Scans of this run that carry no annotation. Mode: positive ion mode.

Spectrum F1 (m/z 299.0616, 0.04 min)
285.028:100.0
268.997:37.5
91.058:22.4
283.049:15.8
299.061:14.4
73.047:12.5
227.039:8.8
93.055:6.8
223.068:5.6
223.089:5.3
144.891:4.6
180.059:4.5
93.035:4.0

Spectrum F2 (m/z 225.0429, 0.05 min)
225.042:100.0
211.009:10.0
91.058:5.2
209.030:5.1
73.047:3.4
93.055:2.7
177.874:1.9
122.947:1.9

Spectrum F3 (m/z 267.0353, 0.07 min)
91.058:100.0
73.047:44.1
229.001:36.1
252.983:19.6
227.025:12.8
247.011:11.1
267.032:11.1
265.021:9.0
225.044:8.0
114.071:6.8

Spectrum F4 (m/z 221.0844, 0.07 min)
91.058:100.0
73.047:41.9
221.085:10.0

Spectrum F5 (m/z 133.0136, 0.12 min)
88.022:100.0
105.070:10.3

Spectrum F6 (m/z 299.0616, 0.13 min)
285.028:100.0
268.996:36.7
91.058:24.4
283.050:15.9
73.047:13.7
299.059:11.8
227.040:11.5
223.082:7.9
93.055:4.6

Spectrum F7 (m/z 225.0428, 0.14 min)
225.042:100.0
209.030:7.6
91.058:6.2
211.010:5.5
73.047:3.7
179.087:2.2
221.944:2.1
181.833:2.0
54.974:1.8

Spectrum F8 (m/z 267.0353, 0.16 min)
91.058:100.0
73.047:54.7
229.002:31.7
252.982:15.8
227.023:11.4
225.167:10.2
265.019:9.4
267.032:8.3
225.188:8.1
215.044:7.7

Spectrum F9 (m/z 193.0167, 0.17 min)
167.055:100.0
91.057:51.0
185.129:50.7
111.038:49.0
125.141:38.3

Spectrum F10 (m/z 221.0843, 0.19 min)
91.058:100.0
73.047:38.9
221.085:10.7

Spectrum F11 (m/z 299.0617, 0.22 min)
299.062:100.0
285.027:68.3
268.997:26.6
73.047:17.1
220.810:15.7
91.058:14.6
220.782:10.1
186.110:9.2
60.939:8.6

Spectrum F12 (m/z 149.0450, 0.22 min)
91.058:100.0
149.045:53.2
93.037:50.6
115.971:43.1
73.047:37.8
75.027:16.7
116.966:16.4
121.029:15.3
131.033:14.5
138.986:13.0
62.997:8.3
125.917:8.2

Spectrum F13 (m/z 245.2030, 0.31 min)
200.145:100.0
182.135:23.3
181.097:15.7
142.103:10.0

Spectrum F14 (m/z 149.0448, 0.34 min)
91.058:100.0
93.037:57.3
73.047:54.5
149.045:45.1
121.029:43.1
111.023:38.2
75.026:30.5
125.003:28.0
97.008:26.7
93.070:25.8
131.041:23.3

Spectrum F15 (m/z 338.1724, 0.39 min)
98.097:100.0
58.066:50.8
183.042:32.1
338.173:22.1
281.115:8.3
156.138:8.0
225.052:6.2
82.990:4.6

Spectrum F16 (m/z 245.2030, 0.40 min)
200.145:100.0
182.135:21.9
181.097:12.9
142.103:10.5

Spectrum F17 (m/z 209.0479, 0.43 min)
135.023:100.0
123.023:62.1
153.033:45.2
187.917:36.6
161.039:30.8
203.938:27.4
122.876:27.4
140.155:25.8
147.022:22.7
127.894:20.2
85.939:20.1

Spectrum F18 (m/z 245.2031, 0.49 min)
200.145:100.0
181.097:23.8
182.134:20.6
142.103:12.7

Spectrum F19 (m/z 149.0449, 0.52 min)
91.058:100.0
73.047:48.5
149.045:45.8
93.037:37.3
75.027:34.1
121.029:29.9
111.044:13.0
89.884:11.6

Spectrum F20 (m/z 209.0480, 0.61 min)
135.023:100.0
203.937:60.0
123.023:55.5
153.033:42.7
173.038:27.7
161.039:22.4
155.999:13.4
185.928:12.9
129.986:12.8
103.020:12.1
106.877:12.0

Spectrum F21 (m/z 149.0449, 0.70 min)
91.058:100.0
149.045:51.3
73.047:48.8
93.037:47.1
121.028:28.2
75.027:26.3
62.083:10.3

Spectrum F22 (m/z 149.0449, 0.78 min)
91.058:100.0
93.037:64.0
149.045:61.0
73.047:53.1
121.028:41.2
75.027:30.3

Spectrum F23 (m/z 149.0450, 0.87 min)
91.058:100.0
149.045:72.5
73.047:62.4
93.037:49.7
121.029:33.3
75.027:27.1
115.970:16.8

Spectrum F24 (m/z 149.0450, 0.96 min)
91.058:100.0
149.045:57.4
93.037:51.0
73.047:46.6
75.027:31.3
121.028:27.9
115.971:17.1
126.021:12.5
121.065:10.6
133.016:9.4

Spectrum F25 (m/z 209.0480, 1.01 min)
135.024:100.0
203.937:69.4
123.023:61.6
173.039:51.7
153.034:38.9
185.927:30.0
161.039:18.8
133.007:17.0
142.991:14.2
171.112:13.4
91.030:12.0

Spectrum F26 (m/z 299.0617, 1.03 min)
299.062:100.0
285.028:20.8
283.028:20.6
220.799:8.6
73.047:5.3
281.051:4.1

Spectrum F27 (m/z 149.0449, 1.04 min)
91.058:100.0
149.044:76.8
93.037:70.6
73.047:43.4
75.027:37.9
121.028:29.6
116.966:15.9
115.970:14.6
106.961:14.4

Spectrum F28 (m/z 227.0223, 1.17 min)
227.019:100.0
197.013:68.2
152.986:55.8
170.997:40.0
147.917:38.6
115.987:35.7

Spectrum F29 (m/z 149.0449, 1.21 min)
91.058:100.0
149.045:73.8
121.029:47.5
93.037:45.0
73.047:41.2
75.026:24.2
115.970:14.2
133.014:13.6
65.039:12.2
87.066:11.9
68.065:11.0
66.916:10.4

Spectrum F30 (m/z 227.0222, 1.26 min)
227.020:100.0
152.986:78.1
197.011:62.8
167.002:43.4
134.140:36.3

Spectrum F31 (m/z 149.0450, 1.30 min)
149.044:100.0
91.058:84.9
73.047:35.8
93.037:33.2
75.027:28.9
121.029:28.0
115.970:12.5
121.039:10.8
131.033:9.1
143.063:8.6
51.905:7.9

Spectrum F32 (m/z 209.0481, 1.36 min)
135.023:100.0
203.939:89.9
123.023:71.3
153.034:47.4
173.039:40.3
161.039:26.0
147.023:18.5
185.927:14.8
81.033:13.3

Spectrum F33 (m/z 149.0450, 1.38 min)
149.044:100.0
91.058:68.8
93.037:34.4
73.047:30.5
121.028:20.9
75.027:17.8
115.971:14.9
78.036:8.3

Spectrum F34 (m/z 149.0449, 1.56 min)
91.058:100.0
149.045:61.5
93.037:47.1
73.047:38.8
121.029:35.8
75.027:24.2
115.970:13.7
86.950:12.1
91.009:11.4
112.996:9.7
95.971:8.8

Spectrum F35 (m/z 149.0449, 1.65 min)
91.058:100.0
149.045:60.4
93.037:52.0
73.047:45.6
75.027:36.0
121.029:28.5
115.970:17.7
77.877:12.2
131.166:10.1

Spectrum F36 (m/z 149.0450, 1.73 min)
91.058:100.0
149.044:61.2
121.029:46.2
93.037:43.5
73.047:40.0
75.027:35.0
115.970:24.0
65.039:18.1
88.125:14.6

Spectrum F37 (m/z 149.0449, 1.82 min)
91.058:100.0
149.045:93.8
93.037:62.0
73.047:57.0
121.029:36.2
75.027:33.0
110.916:15.9
113.001:14.9

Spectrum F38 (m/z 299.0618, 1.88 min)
299.062:100.0
285.028:23.6
283.029:17.2
54.970:5.9
56.050:5.7

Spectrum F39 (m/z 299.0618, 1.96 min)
299.062:100.0
219.157:30.0
285.029:17.3
283.030:13.0
266.998:8.5
268.998:8.2
73.048:7.8
130.984:6.5
53.062:5.6

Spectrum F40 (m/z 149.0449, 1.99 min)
91.058:100.0
149.045:58.2
93.037:52.2
73.047:46.4
75.027:27.2
121.028:13.2
133.014:9.1
115.970:6.9

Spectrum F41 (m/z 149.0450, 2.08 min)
91.058:100.0
149.045:60.1
93.037:53.8
73.048:46.8
121.029:21.0
115.970:18.3
75.027:17.7
111.044:11.5
133.015:11.0
95.079:10.3
53.026:9.6
128.997:9.5

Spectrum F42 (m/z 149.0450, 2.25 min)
91.058:100.0
149.045:60.7
93.037:55.8
73.047:55.5
75.027:32.7
121.028:31.4
115.970:19.9
50.076:13.9
113.139:12.4

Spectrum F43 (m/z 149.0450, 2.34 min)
91.058:100.0
149.044:56.9
93.037:54.8
73.047:49.3
75.027:36.5
121.028:29.3
133.014:11.6

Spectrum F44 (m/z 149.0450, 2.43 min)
91.058:100.0
93.037:56.9
149.045:51.4
73.048:41.3
75.027:27.2
115.970:26.5
121.029:24.0
51.910:12.4

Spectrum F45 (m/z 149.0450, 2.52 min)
91.058:100.0
149.045:59.3
93.037:47.5
73.047:38.3
121.028:37.2
115.971:13.4
127.016:12.1
133.015:11.4

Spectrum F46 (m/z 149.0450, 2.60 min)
91.058:100.0
149.045:68.6
73.047:60.0
93.037:51.9
75.027:45.3
121.029:43.6
121.065:17.4
121.964:16.2
133.873:15.1

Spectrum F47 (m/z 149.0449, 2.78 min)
91.058:100.0
149.045:62.3
93.037:50.5
121.029:31.7
73.047:30.9
75.027:21.4
65.039:14.8

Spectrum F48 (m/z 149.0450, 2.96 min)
91.058:100.0
93.038:62.8
149.045:61.4
121.028:41.3
73.047:36.2
75.027:22.9
65.039:19.6
115.970:14.6

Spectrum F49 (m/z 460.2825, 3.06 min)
74.097:100.0
57.071:11.1
331.130:10.7
218.903:7.9

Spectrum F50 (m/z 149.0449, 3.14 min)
91.058:100.0
149.045:62.8
93.037:58.0
73.047:50.5
121.028:36.1
75.027:21.9
121.038:14.8
115.970:13.7
68.899:13.3
124.916:13.1

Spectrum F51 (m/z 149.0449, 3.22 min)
91.058:100.0
73.047:45.1
149.045:40.1
93.037:39.0
121.028:35.6
86.994:13.7
65.039:11.1

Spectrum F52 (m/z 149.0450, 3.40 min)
91.058:100.0
149.045:48.7
73.047:41.0
121.028:38.4
93.037:38.2
75.027:30.8
115.970:15.5

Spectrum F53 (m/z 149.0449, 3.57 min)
91.058:100.0
149.045:57.8
93.037:39.1
121.028:35.1
75.027:34.4
73.047:32.7
65.039:14.7
80.100:12.9
60.071:12.4

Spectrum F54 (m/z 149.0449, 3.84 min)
91.058:100.0
121.029:98.9
149.045:76.0
73.047:56.7
75.027:51.8
93.037:50.1
65.039:36.6
121.038:23.4

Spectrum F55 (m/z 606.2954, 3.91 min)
156.138:100.0
58.066:83.3
219.045:25.7
606.290:12.6
303.337:7.4
451.911:5.7
295.986:5.5
132.842:5.4

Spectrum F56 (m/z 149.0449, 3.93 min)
91.058:100.0
149.045:54.4
93.037:50.9
73.047:44.5
121.029:42.4
75.027:32.5
65.039:20.2
103.055:15.1
73.938:14.0
50.065:12.3
121.039:11.9

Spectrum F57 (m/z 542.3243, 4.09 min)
58.066:100.0
331.130:26.4
387.190:18.1
156.138:12.0
83.049:9.0
175.016:7.6
542.320:6.3
206.012:5.1
526.896:5.0
248.948:4.8
181.963:4.6

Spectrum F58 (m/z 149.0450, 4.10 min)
91.058:100.0
149.045:65.4
73.048:50.5
93.037:44.7
121.029:43.2
75.027:30.3
98.021:15.5
82.004:14.6
120.145:12.4

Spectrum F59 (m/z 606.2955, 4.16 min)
156.138:100.0
58.066:85.7
606.293:42.2
331.131:16.6
451.163:7.4
181.025:7.3
83.050:6.7
165.032:6.0
395.102:5.9
224.976:5.6
134.152:5.0
437.714:4.9
581.056:4.6
583.437:4.5

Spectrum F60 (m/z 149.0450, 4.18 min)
91.058:100.0
149.044:70.4
73.047:57.7
93.037:49.1
121.029:37.8
75.027:36.9
99.026:15.2
83.031:12.7

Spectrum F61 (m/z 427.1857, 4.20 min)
427.185:100.0
159.063:24.4
221.019:23.7
371.123:21.5
309.122:18.2
253.060:4.5
57.070:2.4
220.996:2.0

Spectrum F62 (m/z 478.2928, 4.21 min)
74.097:100.0
231.078:16.2
175.015:13.6
57.071:10.0

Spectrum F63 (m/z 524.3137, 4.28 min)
98.097:100.0
58.066:33.5
369.184:20.4
524.311:18.1
218.983:14.1
181.026:6.9
411.191:4.9
303.344:4.1

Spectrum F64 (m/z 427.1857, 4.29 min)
427.186:100.0
159.063:25.0
221.018:21.9
371.121:17.2
309.122:17.0
253.058:7.3
223.762:6.9
149.120:4.4

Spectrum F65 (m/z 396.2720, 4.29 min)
396.273:100.0
85.029:13.4
219.004:13.0
83.050:9.4
219.029:9.2
303.335:6.9
123.904:4.6
222.120:4.6
176.116:4.5
94.902:3.5

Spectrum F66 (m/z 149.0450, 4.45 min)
91.058:100.0
149.045:50.4
93.037:49.4
121.029:44.6
73.047:32.0
75.027:29.4
93.070:17.5
51.903:12.7

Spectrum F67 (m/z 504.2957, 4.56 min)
74.097:100.0
133.064:17.5
218.969:14.0
57.071:7.6

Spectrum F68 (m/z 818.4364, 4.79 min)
331.130:100.0
387.193:63.2
175.016:30.3
275.068:9.8
83.050:9.0
231.078:7.1
101.060:4.5
71.050:4.2

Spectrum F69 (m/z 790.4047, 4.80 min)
331.130:100.0
387.193:60.3
175.015:30.1
275.068:10.3
83.050:9.3
231.078:7.5

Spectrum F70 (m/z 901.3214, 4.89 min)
395.102:100.0
331.130:79.3
377.091:35.3
165.031:34.5
175.016:32.4
83.050:26.2
451.164:20.2
117.010:17.6
275.067:14.6
339.039:13.3
321.029:11.3
433.154:11.3
387.192:10.4
313.119:8.7

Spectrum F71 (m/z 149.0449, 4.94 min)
91.058:100.0
93.037:63.7
73.047:59.2
149.045:58.4
121.028:56.1
75.026:27.9
98.110:19.3
99.061:16.7
63.961:15.8

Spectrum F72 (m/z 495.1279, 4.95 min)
495.128:100.0
124.938:13.0
303.321:13.0
331.106:11.3
431.158:6.9
430.392:4.7
105.114:4.2

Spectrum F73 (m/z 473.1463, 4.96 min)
473.146:100.0
409.174:34.8
417.083:16.7
205.023:8.7
266.979:4.4
303.322:2.3
253.060:1.7
309.121:1.6

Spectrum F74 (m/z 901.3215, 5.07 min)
451.164:100.0
331.130:97.4
395.102:56.0
387.193:39.9
433.154:35.0
175.015:33.8
377.091:30.4
165.031:26.9
83.050:21.3
117.010:18.6
275.068:14.1
321.028:10.7
231.078:9.5
147.020:8.1

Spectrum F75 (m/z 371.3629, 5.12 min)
74.097:100.0
91.058:39.1
285.009:19.0
222.274:17.0
73.047:11.8
57.070:11.4
354.284:8.1
62.971:7.4
159.939:7.1
188.230:6.2
63.952:5.6

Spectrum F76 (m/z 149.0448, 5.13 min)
91.058:100.0
105.034:59.2
93.037:52.0
149.045:44.6
121.028:44.0
73.047:43.8
75.027:15.8

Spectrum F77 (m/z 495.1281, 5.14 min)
495.128:100.0
331.103:11.6
124.937:10.8
401.146:5.0
431.155:4.2
55.013:3.5
227.006:2.7
361.153:2.5
126.953:2.5
274.345:2.2
76.011:2.2
53.998:1.7

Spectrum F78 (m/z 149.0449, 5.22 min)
91.058:100.0
149.045:70.8
73.047:60.0
93.037:52.6
121.029:42.8
75.027:34.8
121.039:22.9
107.050:20.9

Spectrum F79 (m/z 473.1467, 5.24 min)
409.175:100.0
473.147:92.2
219.056:16.5
409.235:5.8
303.342:4.4

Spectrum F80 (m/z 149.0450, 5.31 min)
91.058:100.0
149.045:65.7
121.029:62.0
73.047:57.9
93.037:56.5
65.039:22.9
75.027:18.7
107.087:18.6
79.055:17.9

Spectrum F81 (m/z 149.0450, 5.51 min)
91.058:100.0
121.029:86.5
149.045:54.8
73.047:54.7
93.037:54.1
75.027:22.8
121.039:19.6
93.070:19.4
97.948:18.0

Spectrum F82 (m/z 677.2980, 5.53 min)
677.298:100.0
409.175:56.5
621.235:18.4
220.855:9.1
471.133:7.3
181.028:4.4
303.330:3.2
404.874:2.6
55.054:2.5

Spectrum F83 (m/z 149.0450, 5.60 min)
91.058:100.0
121.029:80.3
149.045:71.0
73.048:39.5
65.039:36.4
93.037:34.5
93.070:23.1
75.027:14.5

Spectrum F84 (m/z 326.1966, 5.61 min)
171.014:100.0
237.097:35.7
303.180:21.6
155.019:20.4
221.103:11.1
153.003:10.4

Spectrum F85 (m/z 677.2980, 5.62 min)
677.298:100.0
409.175:44.5
621.237:16.5
218.783:5.7
218.810:5.3
471.130:4.5
303.337:3.1
536.472:2.2
509.609:2.0
62.031:1.9
209.049:1.8
83.050:1.8

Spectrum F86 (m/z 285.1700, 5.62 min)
171.014:100.0
155.019:21.5
237.097:18.0
153.003:9.0
221.103:5.4

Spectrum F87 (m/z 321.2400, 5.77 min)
321.240:100.0
115.039:15.6
303.347:5.3
151.186:5.2
57.071:5.0
129.085:4.6
54.060:3.8

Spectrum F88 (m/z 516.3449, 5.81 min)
74.097:100.0
331.130:29.3
387.194:15.1
175.015:11.0
57.071:8.2
303.319:4.4

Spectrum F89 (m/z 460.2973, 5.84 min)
74.097:100.0
331.146:33.8
275.083:31.2
57.071:17.4
387.208:5.8

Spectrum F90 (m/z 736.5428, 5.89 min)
74.097:100.0
57.071:12.8
495.267:10.1
551.327:5.4
439.201:5.3
383.138:4.4

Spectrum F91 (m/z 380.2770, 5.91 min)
81.019:100.0
94.027:71.0
222.146:47.8
150.089:20.2
164.104:19.1
136.073:16.4
108.042:13.4
250.178:11.8
178.119:10.9
193.144:10.4
231.833:8.2
74.097:8.1
97.066:5.6
113.008:5.6

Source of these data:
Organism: Escherichia coli
Mass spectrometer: Q Exactive HF
Preparation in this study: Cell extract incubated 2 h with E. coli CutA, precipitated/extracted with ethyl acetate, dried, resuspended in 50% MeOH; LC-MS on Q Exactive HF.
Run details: extract: ethyl acetate, resuspended in 50% methanol; genotype: wild type; treatment: no protein control; strain: BW25113; material: cell extract
Title: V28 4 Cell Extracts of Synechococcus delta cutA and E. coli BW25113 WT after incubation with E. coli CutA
